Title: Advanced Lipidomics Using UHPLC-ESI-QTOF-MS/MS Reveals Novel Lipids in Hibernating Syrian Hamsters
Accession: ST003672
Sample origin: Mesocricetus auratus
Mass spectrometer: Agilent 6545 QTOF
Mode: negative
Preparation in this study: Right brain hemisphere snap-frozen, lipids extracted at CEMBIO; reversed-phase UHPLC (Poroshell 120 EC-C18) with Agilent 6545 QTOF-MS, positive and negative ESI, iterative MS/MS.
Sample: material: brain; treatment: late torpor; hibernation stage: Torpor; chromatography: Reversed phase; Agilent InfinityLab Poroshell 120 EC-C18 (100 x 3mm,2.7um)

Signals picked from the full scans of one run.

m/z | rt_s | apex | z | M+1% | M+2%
894.621 | 737 | 1.2e3 | - | - | -
954.722 | 737 | 7.3e3 | 1 | 68 | -
926.691 | 737 | 5.8e3 | 1 | 52 | 77
984.688 | 737 | 2.8e3 | 1 | 58 | -
1036.725 | 737 | 2.8e3 | 1 | 78 | 36
983.017 | 737 | 2.7e3 | - | - | -
626.359 | 737 | 2.7e3 | 1 | 50 | -
899.682 | 737 | 2.3e3 | 1 | 67 | -
669.567 | 737 | 1.6e3 | 1 | 61 | -
1066.690 | 737 | 1.5e3 | 1 | 59 | -
1058.706 | 737 | 1.5e3 | - | - | -
990.787 | 738 | 3.6e3 | 1 | 60 | 27
733.599 | 738 | 1.2e3 | - | - | -
730.555 | 738 | 1.1e3 | - | - | -
695.582 | 738 | 6.1e3 | - | - | -
409.404 | 738 | 5.6e3 | - | - | -
648.629 | 738 | 5.1e3 | 1 | 48 | -
780.585 | 738 | 4.8e3 | 1 | 49 | -
860.673 | 738 | 2.0e3 | 1 | 59 | -
721.598 | 738 | 1.3e3 | - | - | -
932.900 | 738 | 1.3e3 | 1 | 66 | -
728.557 | 738 | 1.2e3 | - | - | -
904.869 | 738 | 1.1e3 | - | - | -
824.696 | 738 | 1.1e3 | - | - | -
884.718 | 739 | 3.9e3 | 1 | 61 | -
658.589 | 739 | 1.9e3 | - | - | -
736.606 | 739 | 1.7e3 | - | - | -
887.695 | 739 | 1.6e3 | - | - | -
642.580 | 739 | 1.4e3 | - | - | -
754.568 | 739 | 1.0e3 | - | - | -
691.545 | 739 | 1.0e3 | - | - | -
623.572 | 739 | 5.9e3 | - | - | -
752.676 | 739 | 3.5e3 | 1 | 54 | -
1086.770 | 739 | 2.7e3 | 1 | 66 | 39
1168.773 | 739 | 1.4e3 | - | - | -
696.605 | 740 | 7.2e3 | - | - | -
954.751 | 740 | 7.2e3 | 1 | 57 | 19
1030.783 | 740 | 5.9e3 | 1 | 61 | -
774.622 | 740 | 5.6e3 | - | - | -
652.616 | 740 | 2.5e3 | 1 | 49 | -
660.628 | 740 | 1.9e3 | - | - | -
755.651 | 740 | 1.5e3 | 1 | 62 | -
792.581 | 740 | 1.3e3 | 1 | 54 | -
820.611 | 740 | 1.3e3 | - | - | -
1036.751 | 740 | 1.2e3 | - | - | -
688.605 | 740 | 1.1e3 | - | - | -
724.638 | 740 | 7.8e3 | 1 | 44 | -
729.635 | 740 | 5.2e3 | 1 | 46 | -
700.601 | 740 | 4.1e3 | 1 | 54 | -
734.665 | 740 | 4.0e3 | 1 | 56 | -
702.613 | 740 | 3.5e3 | 1 | 49 | -
780.633 | 740 | 3.5e3 | 1 | 41 | -
666.637 | 740 | 2.5e3 | 1 | 39 | -
664.623 | 741 | 7.2e3 | 1 | 45 | -
748.606 | 741 | 5.7e3 | 1 | 59 | -
1006.779 | 741 | 5.4e3 | 1 | 52 | -
727.620 | 741 | 5.2e3 | 1 | 59 | -
981.771 | 741 | 4.3e3 | 1 | 65 | -
634.613 | 741 | 2.5e3 | 1 | 49 | -
895.702 | 741 | 2.2e3 | 1 | 61 | -
759.642 | 741 | 1.7e3 | 1 | 54 | -
732.626 | 741 | 1.6e3 | - | - | -
880.721 | 741 | 1.2e3 | - | - | -
794.597 | 741 | 1.1e3 | 1 | 72 | -
1042.785 | 741 | 1.1e3 | 1 | 92 | -
1062.770 | 741 | 1.1e3 | - | - | -
842.708 | 741 | 6.0e3 | 1 | 55 | 16
878.684 | 741 | 2.2e3 | 1 | 87 | 62
719.590 | 741 | 2.2e3 | - | - | -
871.689 | 741 | 1.2e3 | - | - | -
866.623 | 742 | 7.6e3 | 1 | 45 | 14
1012.772 | 742 | 7.0e3 | 1 | 69 | -
1008.797 | 742 | 3.3e3 | 1 | 56 | -
917.703 | 742 | 3.0e3 | 1 | 41 | -
902.727 | 742 | 1.9e3 | 1 | 59 | -
905.702 | 742 | 1.3e3 | - | - | -
840.607 | 742 | 1.2e3 | - | - | -
678.638 | 742 | 1.1e3 | - | - | -
890.686 | 742 | 4.6e3 | 1 | 69 | 56
948.626 | 742 | 3.1e3 | 1 | 53 | -
875.719 | 742 | 3.0e3 | 1 | 63 | -
914.729 | 742 | 3.0e3 | 1 | 58 | -
758.606 | 742 | 2.8e3 | 1 | 64 | -
892.638 | 742 | 2.1e3 | 1 | 51 | -
1030.628 | 742 | 1.8e3 | 1 | 55 | -
1038.787 | 742 | 1.7e3 | 1 | 99 | -
845.671 | 742 | 1.6e3 | - | - | -
621.581 | 742 | 1.4e3 | - | - | -
996.732 | 742 | 1.3e3 | - | - | -
814.632 | 742 | 1.2e3 | - | - | -
690.640 | 742 | 9.8e2 | - | - | -
957.723 | 743 | 1.4e3 | - | - | -
979.794 | 743 | 1.2e3 | - | - | -
1016.803 | 743 | 3.0e3 | 1 | 65 | -
978.790 | 743 | 1.1e3 | - | - | -
639.556 | 744 | 4.9e3 | 1 | 44 | -
615.512 | 744 | 1.1e3 | - | - | -
667.543 | 744 | 3.3e3 | 1 | 49 | 47
544.508 | 744 | 1.3e3 | - | - | -
626.587 | 745 | 4.6e3 | 1 | 46 | -
641.528 | 745 | 3.5e3 | 1 | 38 | 50
309.279 | 745 | 2.0e3 | - | - | -
423.419 | 745 | 8.0e3 | 1 | 32 | -
886.731 | 745 | 1.3e3 | 1 | 67 | -
772.656 | 745 | 1.0e3 | - | - | -
799.676 | 745 | 1.0e3 | - | - | -
659.537 | 746 | 4.2e3 | 1 | 49 | 47
988.772 | 746 | 5.5e3 | 1 | 66 | -
1014.784 | 746 | 2.4e3 | 1 | 63 | -
898.734 | 746 | 1.8e3 | - | - | -
866.588 | 746 | 1.4e3 | - | - | -
652.605 | 746 | 1.3e3 | - | - | -
253.081 | 746 | 1.3e3 | - | - | -
717.586 | 747 | 7.9e3 | - | - | -
1138.801 | 747 | 2.3e3 | 1 | 86 | -
723.667 | 747 | 1.6e3 | - | - | -
1220.803 | 747 | 1.1e3 | 1 | 73 | -
874.690 | 747 | 1.0e3 | - | - | -
699.625 | 747 | 1.7e3 | - | - | -
337.310 | 747 | 1.5e3 | - | - | -
505.497 | 747 | 9.9e2 | - | - | -
938.757 | 748 | 4.6e3 | 1 | 61 | 20
1080.819 | 748 | 1.4e3 | 1 | 65 | -
1054.805 | 748 | 9.7e2 | 1 | 92 | -
964.772 | 748 | 5.7e3 | 1 | 57 | -
692.655 | 748 | 5.1e3 | 1 | 47 | -
737.638 | 748 | 3.4e3 | - | - | -
766.691 | 748 | 1.7e3 | 1 | 44 | -
788.638 | 748 | 1.4e3 | - | - | -
789.627 | 748 | 1.2e3 | - | - | -
966.787 | 749 | 7.6e3 | 1 | 54 | 19
990.787 | 749 | 4.1e3 | 1 | 64 | -
746.640 | 749 | 2.2e3 | 1 | 54 | -
738.652 | 749 | 1.9e3 | 1 | 38 | -
824.657 | 749 | 1.6e3 | - | - | -
1018.818 | 749 | 1.6e3 | 1 | 78 | -
885.702 | 749 | 3.5e3 | 1 | 65 | 22
856.723 | 749 | 3.4e3 | 1 | 53 | -
773.660 | 749 | 2.2e3 | 1 | 67 | -
808.611 | 749 | 2.0e3 | 1 | 59 | -
743.650 | 749 | 1.8e3 | 1 | 50 | -
702.615 | 749 | 1.7e3 | - | - | -
794.656 | 749 | 1.6e3 | 1 | 48 | -
770.683 | 749 | 1.2e3 | 1 | 65 | -
916.743 | 749 | 1.2e3 | - | - | -
740.676 | 750 | 5.2e3 | 1 | 42 | 14
648.629 | 750 | 4.1e3 | 1 | 50 | -
798.638 | 750 | 1.9e3 | 1 | 58 | -
892.700 | 750 | 1.5e3 | 1 | 50 | -
716.628 | 750 | 1.2e3 | - | - | -
728.556 | 750 | 1.1e3 | - | - | -
888.682 | 750 | 1.0e3 | - | - | -
678.640 | 750 | 9.9e2 | - | - | -
859.687 | 750 | 5.4e3 | 1 | 54 | 18
828.648 | 750 | 2.0e3 | 1 | 40 | -
862.663 | 750 | 1.9e3 | 1 | 54 | -
861.658 | 750 | 1.1e3 | - | - | -
910.652 | 750 | 1.1e3 | - | - | -
932.900 | 750 | 9.9e2 | - | - | -
835.641 | 751 | 1.5e3 | 1 | 63 | 53
1114.802 | 752 | 2.1e3 | 1 | 77 | 36
389.274 | 752 | 1.8e3 | - | - | -
1196.803 | 752 | 1.3e3 | 1 | 72 | -
635.597 | 752 | 9.8e2 | - | - | -
679.587 | 753 | 1.5e3 | - | - | -
705.602 | 753 | 1.2e3 | - | - | -
1064.786 | 753 | 1.8e3 | 1 | 64 | -
237.080 | 753 | 1.0e3 | - | - | -
449.327 | 754 | 5.3e3 | - | - | -
1008.799 | 754 | 5.0e3 | 1 | 70 | 28
901.697 | 754 | 1.4e3 | 1 | 60 | -
1040.804 | 754 | 4.8e3 | 1 | 78 | 35
749.629 | 755 | 1.9e3 | 1 | 58 | -
723.613 | 755 | 5.5e3 | 1 | 55 | -
697.599 | 755 | 1.5e3 | - | - | -
389.289 | 755 | 1.2e3 | - | - | -
443.257 | 755 | 1.1e3 | - | - | -
930.715 | 756 | 2.1e3 | 1 | 51 | -
1044.831 | 756 | 1.1e3 | - | - | -
780.707 | 756 | 2.5e3 | 1 | 54 | -
1012.717 | 756 | 1.1e3 | 1 | 51 | -
684.589 | 756 | 1.0e3 | - | - | -
1058.814 | 756 | 9.8e2 | 1 | 88 | -
713.640 | 757 | 3.4e3 | 1 | 59 | -
807.670 | 757 | 2.2e3 | - | - | -
482.297 | 757 | 2.1e3 | 1 | 48 | -
686.620 | 757 | 1.9e3 | 1 | 46 | 46
521.273 | 757 | 1.8e3 | - | - | -
764.637 | 757 | 1.6e3 | 1 | 57 | -
756.662 | 757 | 1.2e3 | - | - | -
783.682 | 757 | 1.2e3 | 1 | 69 | -
294.179 | 757 | 1.1e3 | - | - | -
455.277 | 758 | 3.3e3 | - | - | -
1006.825 | 758 | 1.4e3 | 1 | 57 | -
760.657 | 758 | 1.2e3 | 1 | 60 | -
754.692 | 758 | 7.7e3 | 1 | 56 | 16
680.655 | 758 | 2.6e3 | 1 | 56 | -
808.670 | 758 | 2.1e3 | 1 | 41 | -
812.652 | 758 | 1.9e3 | 1 | 56 | -
787.676 | 758 | 1.1e3 | 1 | 49 | -
757.666 | 759 | 3.2e3 | 1 | 56 | 17
730.645 | 759 | 2.0e3 | 1 | 56 | 45
725.640 | 759 | 1.3e3 | - | - | -
692.655 | 759 | 9.9e2 | - | - | -
722.665 | 759 | 5.1e3 | 1 | 52 | -
1016.804 | 759 | 4.7e3 | 1 | 60 | -
698.621 | 759 | 1.0e3 | 1 | 55 | -
157.122 | 760 | 1.3e3 | - | - | -
501.241 | 760 | 1.1e3 | - | - | -
456.280 | 760 | 1.2e3 | - | - | -
471.280 | 760 | 1.1e3 | - | - | -
1020.834 | 761 | 3.8e3 | 1 | 60 | 24
695.574 | 761 | 1.7e3 | 1 | 50 | 44
1074.807 | 761 | 1.0e3 | 1 | 84 | -
994.817 | 761 | 5.8e3 | 1 | 48 | 20
1018.817 | 761 | 2.7e3 | 1 | 62 | -
457.275 | 761 | 1.6e3 | - | - | -
1060.830 | 761 | 1.5e3 | 1 | 93 | -
992.804 | 762 | 7.3e3 | 1 | 71 | -
669.558 | 762 | 3.9e3 | 1 | 44 | 39
751.567 | 762 | 2.5e3 | - | - | -
1048.791 | 762 | 1.5e3 | 1 | 64 | -
829.583 | 762 | 4.7e3 | - | - | -
821.686 | 762 | 1.6e3 | - | - | -
809.580 | 762 | 1.1e3 | - | - | -
483.305 | 762 | 1.1e3 | - | - | -
649.613 | 762 | 1.0e3 | - | - | -
239.066 | 763 | 2.7e3 | - | - | -
713.586 | 763 | 2.6e3 | 1 | 58 | 52
763.645 | 764 | 4.9e3 | 1 | 59 | 17
711.614 | 764 | 7.2e3 | 1 | 45 | -
687.568 | 764 | 1.4e3 | 1 | 49 | -
794.722 | 765 | 1.1e3 | 1 | 55 | -
718.589 | 766 | 4.4e3 | - | - | -
1427.993 | 766 | 2.4e3 | 1 | 93 | 46
863.690 | 766 | 1.8e3 | 1 | 78 | -
1449.976 | 766 | 1.5e3 | 1 | 83 | 47
724.681 | 767 | 4.0e3 | 1 | 50 | -
774.672 | 767 | 2.0e3 | - | - | -
801.692 | 767 | 1.4e3 | 1 | 55 | -
822.687 | 767 | 1.1e3 | 1 | 48 | -
720.685 | 767 | 1.0e3 | - | - | -
738.696 | 767 | 4.1e3 | - | - | -
1010.815 | 767 | 3.4e3 | 1 | 76 | 27
771.682 | 767 | 1.4e3 | 1 | 62 | -
1036.830 | 767 | 1.2e3 | 1 | 54 | -
744.662 | 767 | 1.1e3 | - | - | -
798.716 | 767 | 9.8e2 | - | - | -
768.707 | 768 | 4.9e3 | 1 | 44 | 16
694.670 | 768 | 4.5e3 | 1 | 45 | -
739.652 | 768 | 1.1e3 | - | - | -
736.681 | 768 | 2.8e3 | 1 | 54 | -
1024.040 | 769 | 2.5e3 | - | - | -
1044.834 | 769 | 1.9e3 | 1 | 81 | 30
470.277 | 770 | 3.1e3 | - | - | -
707.618 | 770 | 1.5e3 | 1 | 39 | -
835.702 | 772 | 1.2e3 | - | - | -
1060.875 | 772 | 1.5e3 | 1 | 58 | 39
1034.859 | 773 | 1.9e3 | 1 | 77 | -
725.630 | 774 | 1.1e3 | 1 | 48 | -
751.645 | 775 | 1.9e3 | 1 | 54 | -
1048.866 | 775 | 1.1e3 | 1 | 83 | -
808.738 | 775 | 1.8e3 | 1 | 63 | -
738.697 | 776 | 7.4e3 | 1 | 49 | 14
1020.835 | 776 | 3.4e3 | 1 | 64 | -
551.008 | 776 | 3.2e3 | - | - | -
741.672 | 776 | 1.5e3 | 1 | 53 | -
758.677 | 777 | 1.7e3 | 1 | 65 | 56
836.700 | 777 | 1.3e3 | 1 | 51 | -
994.820 | 777 | 7.2e3 | 1 | 68 | 25
785.697 | 777 | 2.7e3 | 1 | 60 | -
1076.823 | 777 | 1.0e3 | 1 | 81 | -
722.701 | 778 | 1.1e3 | 1 | 49 | -
305.055 | 778 | 9.8e2 | - | - | -
752.569 | 778 | 1.7e3 | - | - | -
708.685 | 778 | 9.9e2 | 1 | 52 | -
834.755 | 779 | 1.1e3 | 1 | 71 | -
1456.025 | 779 | 2.1e3 | 1 | 102 | 47
1478.006 | 779 | 1.5e3 | 1 | 79 | 48
470.300 | 779 | 1.1e3 | - | - | -
779.590 | 780 | 5.7e3 | - | - | -
753.566 | 780 | 1.7e3 | - | - | -
359.186 | 780 | 1.1e3 | - | - | -
721.634 | 781 | 4.1e3 | 1 | 51 | 15
860.770 | 781 | 2.0e3 | 1 | 58 | -
876.812 | 781 | 1.1e3 | 1 | 55 | -
747.650 | 781 | 1.8e3 | 1 | 48 | -
886.785 | 781 | 1.1e3 | 1 | 60 | -
366.269 | 782 | 1.0e3 | - | - | -
265.146 | 784 | 3.4e3 | - | - | -
470.300 | 784 | 9.7e2 | - | - | -
313.166 | 784 | 1.0e3 | - | - | -
337.234 | 785 | 3.8e3 | - | - | -
521.529 | 785 | 4.6e3 | 1 | 45 | -
739.645 | 785 | 1.9e3 | 1 | 52 | -
765.660 | 786 | 3.1e3 | 1 | 56 | 21
263.011 | 786 | 1.1e3 | - | - | -
755.689 | 787 | 1.0e3 | - | - | -
752.712 | 788 | 4.0e3 | 1 | 58 | 18
796.739 | 788 | 3.6e3 | 1 | 59 | -
773.004 | 788 | 1.0e3 | - | - | -
799.713 | 788 | 1.4e3 | 1 | 51 | -
1088.905 | 789 | 3.3e3 | 1 | 71 | 30
764.713 | 789 | 1.7e3 | 1 | 53 | -
1036.874 | 789 | 1.5e3 | 1 | 57 | -
338.238 | 790 | 1.0e3 | - | - | -
217.002 | 791 | 3.0e3 | - | - | -
1098.868 | 793 | 1.2e3 | 1 | 72 | 56
305.056 | 793 | 1.0e3 | - | - | -
877.797 | 794 | 1.6e3 | 1 | 76 | -
353.202 | 794 | 1.2e3 | - | - | -
1062.890 | 794 | 3.1e3 | 1 | 72 | -
551.027 | 795 | 3.1e3 | - | - | -
1022.851 | 795 | 1.8e3 | 1 | 84 | 35
861.674 | 795 | 2.0e3 | 1 | 81 | 42
766.728 | 799 | 6.3e3 | 1 | 51 | 15
806.987 | 799 | 1.2e3 | - | - | -
810.754 | 799 | 5.7e3 | 1 | 51 | 17
481.025 | 799 | 1.2e3 | - | - | -
862.786 | 800 | 6.3e3 | 1 | 60 | 18
535.545 | 800 | 3.4e3 | 1 | 41 | -
865.759 | 800 | 1.2e3 | 1 | 80 | -
769.703 | 800 | 1.2e3 | 1 | 75 | -
1106.919 | 800 | 1.0e3 | 1 | 64 | -
813.729 | 800 | 1.5e3 | 1 | 54 | -
399.022 | 800 | 1.2e3 | - | - | -
786.708 | 800 | 1.2e3 | - | - | -
888.801 | 801 | 4.0e3 | 1 | 63 | 24
1064.906 | 801 | 1.9e3 | 1 | 64 | 37
904.843 | 802 | 1.5e3 | 1 | 77 | 32
891.775 | 802 | 1.0e3 | 1 | 60 | -
132.922 | 805 | 2.9e3 | - | - | -
482.312 | 805 | 1.3e3 | - | - | -
892.833 | 807 | 1.0e3 | - | - | -
269.211 | 809 | 2.0e3 | - | - | -
780.744 | 811 | 2.7e3 | 1 | 54 | 17
824.770 | 812 | 1.7e3 | 1 | 72 | -
792.743 | 813 | 1.5e3 | 1 | 60 | -
862.786 | 813 | 1.0e3 | - | - | -
1090.922 | 814 | 1.6e3 | 1 | 54 | 30
888.801 | 814 | 1.5e3 | 1 | 62 | -
549.560 | 814 | 1.9e3 | 1 | 48 | -
905.828 | 818 | 2.7e3 | 1 | 60 | -
965.998 | 818 | 9.7e2 | - | - | -
1023.976 | 821 | 1.5e3 | - | - | -
605.039 | 822 | 1.1e3 | - | - | -
305.055 | 823 | 1.0e3 | - | - | -
551.008 | 823 | 2.9e3 | - | - | -
890.817 | 824 | 7.5e3 | 1 | 64 | 21
794.759 | 824 | 3.9e3 | 1 | 57 | 20
893.792 | 824 | 1.7e3 | 1 | 61 | -
797.735 | 824 | 1.1e3 | - | - | -
838.785 | 825 | 2.3e3 | 1 | 54 | 22
1053.885 | 825 | 1.8e3 | 1 | 98 | 40
327.182 | 828 | 1.3e3 | - | - | -
932.875 | 828 | 1.2e3 | 1 | 73 | -
402.998 | 829 | 1.4e3 | - | - | -
563.576 | 830 | 1.6e3 | 1 | 42 | -
183.101 | 830 | 2.1e3 | - | - | -
892.832 | 831 | 1.2e3 | 1 | 91 | -
920.864 | 832 | 1.5e3 | 1 | 55 | -
403.263 | 836 | 1.8e3 | - | - | -
489.189 | 836 | 1.0e3 | - | - | -
341.198 | 837 | 1.2e3 | - | - | -
809.778 | 837 | 1.1e3 | - | - | -
808.774 | 839 | 1.7e3 | - | - | -
820.775 | 839 | 1.2e3 | - | - | -
997.012 | 841 | 2.1e3 | - | - | -
482.297 | 842 | 1.2e3 | - | - | -
934.871 | 845 | 1.3e3 | 1 | 55 | 29
933.859 | 846 | 1.6e3 | - | - | -
719.589 | 849 | 2.0e3 | - | - | -
121.028 | 849 | 1.8e3 | - | - | -
918.849 | 852 | 1.2e3 | 1 | 73 | 33
823.794 | 853 | 1.2e3 | - | - | -
299.257 | 853 | 1.3e3 | - | - | -
306.217 | 853 | 1.1e3 | - | - | -
647.027 | 854 | 3.1e3 | - | - | -
822.790 | 854 | 2.2e3 | - | - | -
605.022 | 856 | 1.4e3 | - | - | -
605.023 | 860 | 1.4e3 | - | - | -
419.238 | 861 | 1.7e3 | - | - | -
253.216 | 861 | 1.1e3 | - | - | -
948.895 | 861 | 9.7e2 | 1 | 67 | -
920.864 | 862 | 1.2e3 | 1 | 64 | -
482.297 | 862 | 1.2e3 | - | - | -
359.030 | 863 | 3.4e3 | - | - | -
964.890 | 864 | 1.2e3 | 1 | 68 | -
271.227 | 867 | 1.2e3 | - | - | -
771.016 | 869 | 1.9e3 | - | - | -
836.806 | 870 | 9.7e2 | 1 | 54 | -
257.238 | 874 | 2.8e3 | - | - | -
389.999 | 880 | 1.4e3 | - | - | -
934.879 | 880 | 1.0e3 | 1 | 76 | -
393.170 | 881 | 1.6e3 | - | - | -
715.019 | 881 | 1.4e3 | - | - | -
236.077 | 882 | 6.2e3 | - | - | -
413.038 | 883 | 1.2e3 | - | - | -
297.242 | 885 | 2.2e3 | - | - | -
171.101 | 886 | 1.8e3 | - | - | -
